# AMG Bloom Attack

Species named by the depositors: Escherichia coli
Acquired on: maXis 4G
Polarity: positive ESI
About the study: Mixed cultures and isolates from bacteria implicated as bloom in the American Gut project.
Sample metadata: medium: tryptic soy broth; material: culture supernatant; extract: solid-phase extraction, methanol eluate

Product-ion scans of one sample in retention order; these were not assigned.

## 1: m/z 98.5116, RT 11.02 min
77.998 7, 86.019 12, 87.004 100, 87.063 11, 91.955 8, 96.010 80

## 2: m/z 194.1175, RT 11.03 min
97.991 5, 98.057 9, 100.074 10, 109.927 9, 119.024 7, 125.071 6, 131.969 10, 133.930 5, 133.967 6, 135.042 31, 138.975 10, 141.970 15, 154.075 9, 162.874 7, 164.909 5, 169.936 13, 170.983 7, 176.121 11, 176.972 10, 177.106 16, 182.991 9, 190.985 11, 194.119 100

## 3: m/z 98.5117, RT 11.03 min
85.991 9, 87.005 100, 95.015 12, 95.978 8, 96.010 55

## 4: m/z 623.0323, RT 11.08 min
185.949 19, 212.915 23, 227.925 26, 228.912 20, 243.942 46, 244.918 20, 245.935 94, 246.922 40, 247.931 29, 265.946 15, 269.938 15, 274.930 28, 285.954 17, 287.947 25, 288.929 14, 291.940 18, 311.948 17, 331.951 19, 373.966 15, 393.969 28, 413.976 35, 455.987 32, 458.001 14, 475.998 38, 477.989 53, 540.006 52, 558.020 22, 623.032 100

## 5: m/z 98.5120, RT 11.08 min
86.005 11, 87.004 100, 88.007 8, 90.948 11, 96.008 89

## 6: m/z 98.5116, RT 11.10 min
77.999 19, 87.003 100, 90.946 9, 94.994 8, 96.009 77, 96.114 5

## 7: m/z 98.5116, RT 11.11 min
87.004 85, 90.947 5, 95.013 9, 96.008 100

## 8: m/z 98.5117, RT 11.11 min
77.004 5, 86.007 8, 87.004 93, 88.025 8, 90.947 6, 96.009 100, 97.009 14

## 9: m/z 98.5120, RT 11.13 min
87.003 100, 90.943 4, 96.009 65

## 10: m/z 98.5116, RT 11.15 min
87.005 100, 87.079 6, 88.005 5, 96.009 99

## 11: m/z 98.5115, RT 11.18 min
77.998 7, 87.004 100, 88.948 6, 95.011 14, 96.009 58, 97.007 23

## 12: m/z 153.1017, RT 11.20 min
83.053 11, 111.049 8, 113.961 29, 119.965 11, 122.084 9, 123.087 29, 126.965 9, 127.012 5, 127.991 7, 129.002 10, 129.018 11, 131.975 13, 135.090 20, 153.100 100

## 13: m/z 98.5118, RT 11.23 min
87.005 91, 88.003 9, 96.008 100, 97.007 12

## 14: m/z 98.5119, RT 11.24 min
86.007 17, 87.004 75, 90.947 21, 96.009 100

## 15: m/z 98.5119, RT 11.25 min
87.003 100, 88.001 12, 88.023 12, 96.008 99, 96.132 16

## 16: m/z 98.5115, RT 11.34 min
86.007 6, 87.004 71, 87.067 8, 90.947 10, 96.009 100

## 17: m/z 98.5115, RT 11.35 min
83.059 10, 86.867 12, 87.004 100, 90.944 9, 95.994 11, 96.009 81, 97.011 11

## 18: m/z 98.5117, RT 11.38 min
74.945 6, 78.000 6, 87.004 72, 87.123 6, 88.007 12, 96.010 100

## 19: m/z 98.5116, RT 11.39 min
77.999 11, 87.004 100, 90.949 5, 95.012 7, 96.009 80

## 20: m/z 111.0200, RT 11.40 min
77.999 7, 87.004 100, 88.003 14, 96.008 91, 97.008 47, 98.006 7, 99.011 6, 99.948 6, 105.014 12, 106.014 22, 106.036 4, 107.009 6

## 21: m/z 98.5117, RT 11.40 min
77.001 6, 78.000 13, 87.003 100, 88.003 9, 96.009 79, 97.010 6

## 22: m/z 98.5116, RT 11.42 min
77.998 8, 86.004 9, 87.003 65, 87.068 5, 88.001 6, 90.949 9, 96.008 100, 97.009 8

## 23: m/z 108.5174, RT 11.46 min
86.006 9, 87.004 100, 96.009 93, 97.009 4, 99.014 4

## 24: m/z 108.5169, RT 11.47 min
77.002 4, 77.998 5, 80.043 6, 86.005 12, 87.004 48, 88.007 5, 95.014 4, 96.009 100, 97.952 5, 105.014 22

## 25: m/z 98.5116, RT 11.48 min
87.003 92, 87.088 5, 90.949 12, 96.008 100

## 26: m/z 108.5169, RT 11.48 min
87.004 79, 95.011 10, 96.008 100, 97.011 6, 98.014 13, 99.007 4, 105.014 15

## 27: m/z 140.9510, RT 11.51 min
82.023 28, 89.942 7, 90.949 34, 91.122 5, 92.951 7, 96.969 16, 108.959 18, 112.943 11, 112.978 10, 113.961 26, 115.959 10, 116.972 11, 117.944 8, 118.942 10, 123.075 15, 124.060 19, 124.956 10, 128.043 22, 130.935 8, 131.952 11, 131.973 7, 135.950 9, 140.952 100

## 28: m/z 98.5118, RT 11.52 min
82.027 6, 86.945 4, 87.004 86, 88.005 9, 90.948 12, 96.009 100, 97.008 22

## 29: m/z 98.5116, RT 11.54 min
77.997 10, 86.010 8, 87.004 100, 88.009 9, 90.945 6, 96.009 89, 97.006 18

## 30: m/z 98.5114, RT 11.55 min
87.004 100, 96.008 59, 96.049 4, 97.009 10

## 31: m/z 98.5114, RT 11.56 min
86.986 10, 87.004 75, 96.010 100, 97.010 49

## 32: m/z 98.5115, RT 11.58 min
80.044 8, 87.004 83, 88.003 16, 88.999 8, 96.008 100

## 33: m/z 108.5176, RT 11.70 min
87.002 15, 95.984 9, 96.009 100, 97.012 9, 98.016 8, 100.012 10, 105.014 11, 106.015 9

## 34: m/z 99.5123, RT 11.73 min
79.018 9, 87.004 28, 88.002 24, 96.010 36, 97.010 100, 98.010 26

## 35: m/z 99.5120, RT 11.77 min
74.936 5, 87.003 9, 88.004 22, 90.946 12, 92.943 5, 96.005 7, 97.009 100

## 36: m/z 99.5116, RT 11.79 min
78.999 12, 87.000 10, 88.001 37, 93.004 9, 97.008 100, 98.005 12

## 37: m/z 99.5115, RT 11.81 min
88.002 10, 90.942 13, 97.010 100, 98.004 14

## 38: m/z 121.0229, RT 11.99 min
78.930 5, 105.070 100, 106.072 7, 106.926 6, 109.016 14, 118.972 7

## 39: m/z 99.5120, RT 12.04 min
88.003 19, 97.009 100, 98.007 12

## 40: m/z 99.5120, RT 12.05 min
88.005 16, 97.009 100, 98.007 7

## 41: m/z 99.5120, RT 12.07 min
83.997 7, 87.006 5, 88.004 41, 89.005 11, 92.970 5, 93.000 5, 97.010 100, 98.007 13

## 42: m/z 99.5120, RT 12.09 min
78.998 6, 88.004 54, 89.003 4, 96.009 4, 97.009 100, 98.008 30

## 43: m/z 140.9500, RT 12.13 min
96.972 14, 99.090 6, 101.057 6, 113.084 8, 115.964 6, 116.966 4, 117.959 10, 118.938 15, 120.964 7, 123.008 7, 134.970 4, 135.947 8, 140.952 100

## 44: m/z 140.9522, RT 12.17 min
90.944 5, 95.060 4, 100.038 5, 118.961 3, 119.951 10, 122.068 6, 128.935 4, 128.953 6, 133.971 10, 135.991 4, 140.951 100

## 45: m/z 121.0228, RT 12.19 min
78.929 15, 80.048 10, 88.003 9, 88.941 9, 91.963 8, 92.947 9, 97.009 10, 98.014 15, 100.016 10, 105.069 100, 106.037 11, 107.015 15, 109.017 11, 111.010 9, 114.978 18, 116.986 8, 117.958 10

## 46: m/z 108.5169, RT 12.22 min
77.999 21, 82.994 24, 86.008 21, 86.026 32, 87.003 100, 87.077 9, 88.005 30, 90.948 16, 96.006 43, 97.007 63, 98.010 41, 98.950 10, 106.015 16, 106.035 28

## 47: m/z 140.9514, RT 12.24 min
90.946 5, 98.066 3, 101.947 5, 116.962 3, 117.941 6, 118.012 4, 118.942 4, 119.955 6, 124.959 3, 126.972 7, 127.050 5, 128.961 2, 129.944 4, 130.962 4, 133.932 3, 133.967 6, 140.952 100

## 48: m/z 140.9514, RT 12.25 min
82.025 4, 85.943 4, 95.065 6, 99.923 4, 101.940 5, 102.931 5, 103.954 7, 108.956 3, 113.950 5, 114.983 5, 115.008 7, 116.969 4, 117.948 8, 118.938 3, 126.952 5, 130.933 7, 131.948 4, 131.978 6, 132.955 4, 136.997 12, 140.950 100

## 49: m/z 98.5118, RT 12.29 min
77.996 12, 87.005 54, 88.005 14, 96.009 50, 97.010 100

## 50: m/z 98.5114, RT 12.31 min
87.003 15, 88.005 41, 95.009 6, 96.007 100, 97.008 11

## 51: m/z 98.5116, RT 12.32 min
87.003 48, 88.002 13, 96.009 100, 97.009 22
